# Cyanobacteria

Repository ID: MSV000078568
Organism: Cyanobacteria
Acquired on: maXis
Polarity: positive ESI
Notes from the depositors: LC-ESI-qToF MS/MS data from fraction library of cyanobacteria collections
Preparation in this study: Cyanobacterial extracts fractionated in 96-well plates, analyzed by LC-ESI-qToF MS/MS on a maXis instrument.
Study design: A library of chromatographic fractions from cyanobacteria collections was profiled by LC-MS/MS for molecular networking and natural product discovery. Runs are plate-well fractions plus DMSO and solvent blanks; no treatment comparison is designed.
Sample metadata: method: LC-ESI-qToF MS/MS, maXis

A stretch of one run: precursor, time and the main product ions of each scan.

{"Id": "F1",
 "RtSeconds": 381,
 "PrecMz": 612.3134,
 "mz": [139.0045, 196.1334, 197.0588, 198.1304, 214.1459, 215.1354, 221.1112, 230.0971, 254.1468, 315.1285, 384.1502, 593.8189, 596.8638, 598.3380, 609.3257, 609.8221, 610.3280, 612.3080],
 "intensity": [49, 92, 63, 52, 95, 57, 51, 48, 49, 69, 50, 52, 64, 51, 107, 88, 66, 999]}

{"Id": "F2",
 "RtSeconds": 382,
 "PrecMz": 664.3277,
 "mz": [196.1337, 244.1332, 363.1876, 383.1932, 401.2023, 419.2392, 476.2689, 483.2462, 498.2540, 593.8241, 596.3311, 596.4550, 597.3313, 598.3345, 599.3301, 618.3121, 619.3253, 662.3644],
 "intensity": [37, 59, 138, 41, 82, 92, 32, 43, 31, 28, 999, 29, 571, 103, 37, 69, 31, 25]}

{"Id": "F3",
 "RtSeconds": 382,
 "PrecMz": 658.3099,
 "mz": [244.1337, 279.0992, 280.1063, 297.1104, 298.1207, 313.1087, 315.1231, 379.1546, 397.1593, 399.1578, 420.2469, 438.1835, 492.2395, 493.2414, 510.2481, 533.2740, 596.3312, 658.3015],
 "intensity": [384, 227, 81, 253, 105, 107, 205, 89, 140, 125, 126, 108, 442, 90, 462, 81, 281, 999]}

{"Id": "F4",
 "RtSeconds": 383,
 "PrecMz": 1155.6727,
 "mz": [196.1328, 214.1406, 332.2286, 574.3462, 575.3527, 576.3569, 577.3566, 578.3566, 581.3593, 582.3143, 583.3157, 585.3343, 585.8317, 586.3279, 596.3281, 597.3296, 598.3324, 872.0012],
 "intensity": [267, 145, 111, 164, 356, 384, 252, 97, 102, 825, 234, 199, 237, 166, 999, 305, 117, 128]}

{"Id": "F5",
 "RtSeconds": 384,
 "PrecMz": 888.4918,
 "mz": [196.1325, 214.1427, 234.1496, 248.1593, 433.1327, 461.2705, 524.2045, 574.3441, 596.3290, 597.3365, 601.3118, 601.8095, 602.3068, 604.8234, 628.2639, 632.2579, 636.2734, 888.4809],
 "intensity": [999, 88, 66, 62, 61, 56, 52, 64, 131, 54, 217, 111, 93, 99, 65, 52, 62, 165]}

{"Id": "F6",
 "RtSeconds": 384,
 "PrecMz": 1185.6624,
 "mz": [196.1334, 597.3295, 609.3331, 609.8248, 610.3310, 612.3043, 613.3060, 614.3072, 615.3049],
 "intensity": [23, 21, 48, 57, 24, 999, 330, 165, 33]}

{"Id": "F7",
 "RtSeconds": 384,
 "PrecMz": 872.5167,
 "mz": [141.1151, 196.1317, 570.9958, 574.3776, 585.3338, 585.8365, 586.3348, 586.3873, 586.8268, 587.2724, 587.3239, 587.8416, 594.3216, 596.3292, 597.3320, 599.3393, 612.2876, 872.5077],
 "intensity": [144, 448, 128, 118, 916, 999, 648, 124, 263, 124, 162, 126, 158, 969, 586, 122, 144, 480]}

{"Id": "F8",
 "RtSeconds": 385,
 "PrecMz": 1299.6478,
 "mz": [467.1463, 514.2354, 560.2256, 561.2248, 562.2361, 593.3103, 596.3320, 597.3329, 658.2951, 659.3120, 680.2818, 681.2802, 726.2894, 727.2900, 729.4398, 1169.6765, 1170.6954, 1170.8242],
 "intensity": [61, 85, 604, 99, 74, 54, 999, 463, 163, 56, 341, 149, 170, 75, 60, 268, 61, 57]}

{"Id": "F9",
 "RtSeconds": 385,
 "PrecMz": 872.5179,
 "mz": [196.1325, 239.0621, 315.2313, 344.1607, 356.1414, 476.2920, 511.3059, 585.3298, 585.8333, 586.3268, 586.8315, 593.3328, 594.3434, 596.3318, 597.3308, 597.4276, 598.3352, 599.3365],
 "intensity": [92, 42, 42, 36, 37, 37, 35, 102, 114, 100, 62, 49, 35, 999, 303, 40, 111, 37]}

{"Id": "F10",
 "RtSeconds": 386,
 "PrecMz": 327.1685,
 "mz": [142.0539, 168.1376, 169.1420, 184.0283, 196.1331, 197.1371, 269.1151, 270.1150, 285.2777, 287.1252, 307.1530, 308.1618, 315.6559, 316.1580, 316.6563, 324.6634, 325.1629, 327.1641],
 "intensity": [91, 183, 84, 122, 876, 91, 364, 92, 95, 338, 694, 100, 999, 324, 185, 278, 94, 564]}

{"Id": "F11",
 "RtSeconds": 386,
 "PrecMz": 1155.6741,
 "mz": [196.1436, 197.1372, 311.9394, 422.5121, 577.3528, 581.3325, 582.3137, 583.3179, 584.3251, 585.3814, 586.2967, 596.3290, 597.3321, 599.3299, 815.0017, 830.1571, 873.0147, 1155.6580],
 "intensity": [76, 61, 64, 64, 75, 63, 764, 418, 73, 76, 62, 999, 317, 99, 70, 67, 66, 242]}

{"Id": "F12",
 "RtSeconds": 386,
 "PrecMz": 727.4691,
 "mz": [154.0402, 196.1313, 300.2435, 355.2855, 363.1866, 364.1980, 435.2108, 458.1872, 483.2556, 514.2380, 556.2629, 593.3228, 596.3303, 597.3418, 599.3467, 648.2819, 680.2742, 727.4587],
 "intensity": [51, 53, 48, 51, 78, 49, 55, 55, 60, 84, 68, 57, 511, 67, 50, 48, 84, 999]}
